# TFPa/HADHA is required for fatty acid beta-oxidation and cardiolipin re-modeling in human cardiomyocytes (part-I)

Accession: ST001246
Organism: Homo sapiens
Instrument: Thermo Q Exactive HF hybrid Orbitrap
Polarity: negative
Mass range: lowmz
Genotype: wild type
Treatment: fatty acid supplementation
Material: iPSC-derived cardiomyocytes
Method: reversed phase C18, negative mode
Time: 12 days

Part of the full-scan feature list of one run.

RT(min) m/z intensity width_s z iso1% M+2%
4.56 481.3308 1.6e5 5 - - -
4.57 136.8905 6.4e5 6 - - -
4.57 139.0059 2.7e5 2 - - -
4.57 736.4941 1.7e5 3 - - -
4.57 263.9500 1.6e5 5 - - -
4.57 473.3847 1.4e5 3 - - -
4.57 487.4005 1.2e5 3 - - -
4.57 146.9649 1.2e5 2 - - -
4.58 212.9282 2.1e5 3 - - -
4.59 762.5094 9.9e5 4 1 60 13
4.59 808.5134 3.3e5 2 - - -
4.59 794.5356 2.4e5 4 1 50 -
4.59 114.9350 2.2e5 7 - - -
4.59 135.8936 2.1e5 6 - - -
4.59 211.2280 2.1e5 3 - - -
4.59 159.0665 1.9e5 9 - - -
4.59 212.9250 1.8e5 4 - - -
4.59 368.2470 1.6e5 6 - - -
4.59 132.8990 1.4e5 4 - - -
4.59 134.0712 1.1e5 2 - - -
4.59 212.0524 1.2e5 4 - - -
4.60 166.0321 1.2e5 3 - - -
4.60 890.5918 1.1e5 2 - - -
4.62 737.5383 9.2e5 6 1 48 37
4.62 190.3955 4.2e5 4 - - -
4.62 800.5466 4.1e5 4 1 39 -
4.62 843.5859 3.6e5 5 1 45 -
4.62 797.5357 3.4e5 3 1 52 -
4.62 694.4829 2.5e5 3 - - -
4.62 190.4011 2.3e5 4 - - -
4.62 353.3426 2.1e5 3 - - -
4.62 190.6464 2.0e5 4 - - -
4.62 198.0588 1.6e5 12 - - -
4.62 616.4718 1.6e5 3 - - -
4.62 920.6338 1.3e5 3 - - -
4.62 208.3535 1.3e5 5 - - -
4.62 186.8919 1.0e5 4 - - -
4.63 829.5703 3.7e5 7 1 58 -
4.64 127.0001 7.5e5 7 - - -
4.64 897.5889 2.5e5 4 1 51 -
4.64 750.5761 1.8e5 4 - - -
4.64 739.4796 1.5e5 4 1 55 -
4.64 171.0664 1.5e5 5 - - -
4.64 725.4644 1.4e5 3 - - -
4.65 178.0613 1.5e5 14 - - -
4.65 117.0446 1.5e5 6 - - -
4.65 214.0641 1.0e5 8 - - -
4.66 738.5095 3.5e5 4 - - -
4.66 148.0506 1.6e5 6 - - -
4.66 304.2425 1.1e5 3 - - -
4.66 211.2259 1.0e5 2 - - -
4.67 212.1299 7.7e5 6 - - -
4.68 840.5770 4.5e5 4 1 36 -
4.68 969.5698 2.7e5 3 1 66 -
4.68 864.5771 2.6e5 4 1 56 -
4.68 156.0557 1.7e5 7 - - -
4.68 822.5643 1.5e5 4 - - -
4.68 850.5602 1.0e5 4 - - -
4.69 344.1355 8.3e5 21 1 23 -
4.69 302.0886 2.8e5 20 - - -
4.69 116.0242 2.1e5 7 - - -
4.69 133.0508 1.2e5 4 - - -
4.69 136.8905 6.8e5 4 - - -
4.69 826.5618 1.5e5 5 1 59 -
4.69 132.8990 1.1e5 3 - - -
4.70 255.0726 1.7e5 3 - - -
4.70 212.9248 1.7e5 4 - - -
4.70 211.2293 1.5e5 4 - - -
4.71 777.5552 2.4e5 2 - - -
4.71 222.0168 1.9e5 2 - - -
4.71 122.0348 1.9e5 25 - - -
4.71 866.5919 1.3e5 4 - - -
4.71 144.0192 1.2e5 13 - - -
4.71 808.5126 1.2e5 6 - - -
4.71 126.3438 1.2e5 7 - - -
4.72 911.5673 1.0e6 2 1 52 -
4.72 787.5969 8.3e5 4 1 47 14
4.72 464.3307 7.3e5 7 - - -
4.72 212.0159 6.9e5 5 - - -
4.72 740.5013 6.5e5 3 1 43 36
4.72 861.5510 6.0e5 4 - - -
4.72 799.5508 4.3e5 4 1 78 -
4.72 160.9729 3.8e5 5 - - -
4.72 221.8915 3.5e5 3 - - -
4.72 102.9307 3.1e5 6 - - -
4.72 763.5547 2.7e5 3 - - -
4.72 577.4147 2.7e5 3 - - -
4.72 114.9328 2.3e5 4 - - -
4.72 739.5119 2.1e5 2 - - -
4.72 221.8983 2.0e5 2 - - -
4.72 371.2475 2.0e5 4 - - -
4.72 118.9255 1.9e5 3 - - -
4.72 128.0341 1.9e5 4 - - -
4.72 222.1428 1.8e5 2 - - -
4.72 869.5573 1.7e5 2 - - -
4.72 111.0187 1.3e5 2 - - -
4.72 360.1478 1.3e5 5 - - -
4.72 213.9633 1.2e5 5 - - -
4.72 135.0189 1.2e5 6 - - -
4.72 378.2760 1.0e6 7 1 10 -
4.72 184.0427 7.9e5 6 - - -
4.72 788.5320 6.7e5 3 1 30 -
4.72 773.5817 5.4e5 3 1 60 -
4.72 712.4933 5.1e5 3 - - -
4.72 899.5660 3.4e5 3 - - -
4.72 796.5435 3.2e5 3 - - -
4.72 288.0307 3.1e5 10 - - -
4.72 166.0321 2.4e5 4 - - -
4.72 226.0902 2.3e5 4 - - -
4.72 821.5552 2.0e5 4 - - -
4.72 416.2839 2.0e5 4 - - -
4.72 202.9868 1.9e5 5 - - -
4.72 445.3537 1.6e5 8 - - -
4.72 533.4064 1.5e5 7 - - -
4.73 230.0488 3.8e5 22 - - -
4.73 373.3143 3.3e5 4 - - -
4.73 112.9844 3.1e5 5 - - -
4.74 770.5379 9.0e5 3 1 50 -
4.74 212.1337 6.3e5 7 - - -
4.74 862.5569 4.3e5 4 - - -
4.74 393.2842 2.3e5 6 1 32 -
4.75 897.5879 9.8e5 2 1 52 -
4.75 433.3355 9.5e5 6 1 27 -
4.75 156.9800 6.1e5 6 - - -
4.75 117.9274 5.6e5 4 - - -
4.75 220.9706 5.4e5 3 - - -
4.75 132.0192 5.3e5 185 - - -
4.75 203.1364 5.1e5 3 - - -
4.75 735.5199 4.7e5 2 - - -
4.75 858.5275 4.6e5 3 1 45 -
4.75 287.9944 4.5e5 37 - - -
4.75 159.9780 4.3e5 6 - - -
4.75 681.5089 3.9e5 4 1 46 56
4.75 297.1529 3.7e5 4 - - -
4.75 265.1479 3.5e5 4 - - -
4.75 269.0883 3.4e5 8 - - -
4.75 508.3498 3.0e5 3 1 28 -
4.75 203.1423 2.8e5 3 - - -
4.75 848.5777 2.8e5 2 - - -
4.75 563.2280 2.5e5 4 - - -
4.75 203.3873 2.4e5 4 - - -
4.75 547.2336 2.3e5 2 - - -
4.75 123.0110 2.3e5 3 - - -
4.75 371.2372 2.3e5 2 - - -
4.75 166.9828 2.2e5 4 - - -
4.75 465.3308 2.2e5 3 - - -
4.75 561.2291 2.1e5 2 - - -
4.75 222.9674 2.1e5 2 - - -
4.75 916.5316 2.1e5 2 1 66 -
4.75 560.2290 2.1e5 2 - - -
4.75 562.2298 2.1e5 2 - - -
4.75 671.4667 2.0e5 4 - - -
4.75 534.2847 2.0e5 2 - - -
4.75 159.9382 1.9e5 3 - - -
4.75 397.2723 1.7e5 2 - - -
4.75 294.1795 1.6e5 7 - - -
4.75 695.4669 1.6e5 2 - - -
4.75 529.2388 1.6e5 3 - - -
4.75 557.2297 1.5e5 3 - - -
4.75 236.0960 1.5e5 3 - - -
4.75 561.3041 1.4e5 4 - - -
4.75 321.2100 1.3e5 3 - - -
4.76 481.3307 3.3e5 5 - - -
4.76 672.4164 2.6e5 3 1 67 -
4.76 286.1116 2.3e5 7 - - -
4.76 127.0001 9.9e5 13 - - -
4.76 220.0197 5.6e5 5 - - -
4.76 146.9648 4.2e5 3 - - -
4.76 135.8936 2.9e5 3 - - -
4.76 383.1746 1.9e5 2 - - -
4.76 113.0596 1.1e5 2 - - -
4.76 108.0191 1.1e5 8 - - -
4.77 293.1759 8.6e5 14 - - -
4.77 136.8905 7.0e5 2 - - -
4.77 419.3200 5.9e5 11 1 26 -
4.77 122.9683 5.7e5 3 - - -
4.77 577.4147 2.1e5 6 - - -
4.77 473.2827 1.9e5 6 - - -
4.77 479.3895 1.5e5 4 - - -
4.77 155.0703 1.4e5 6 - - -
4.77 263.9501 1.3e5 7 - - -
4.77 297.2436 1.2e5 5 - - -
4.77 379.2689 1.2e5 6 - - -
4.77 185.0816 1.1e5 3 - - -
4.78 766.5166 4.9e5 2 1 50 27
4.78 298.1299 3.4e5 9 - - -
4.78 302.0886 2.8e5 5 - - -
4.78 793.5361 1.7e5 1 - - -
4.78 171.1381 1.7e5 4 - - -
4.78 369.1589 1.5e5 3 - - -
4.78 658.4005 1.4e5 10 - - -
4.78 178.0613 1.2e5 7 - - -
4.78 405.3038 1.2e5 7 - - -
4.78 563.3993 1.1e5 2 - - -
4.78 603.1695 1.0e5 3 - - -
4.79 212.0183 8.2e5 16 - - -
4.79 114.9350 2.1e5 8 - - -
4.79 121.0395 1.9e5 7 - - -
4.79 215.8967 1.5e5 13 - - -
4.79 123.0552 1.5e5 5 - - -
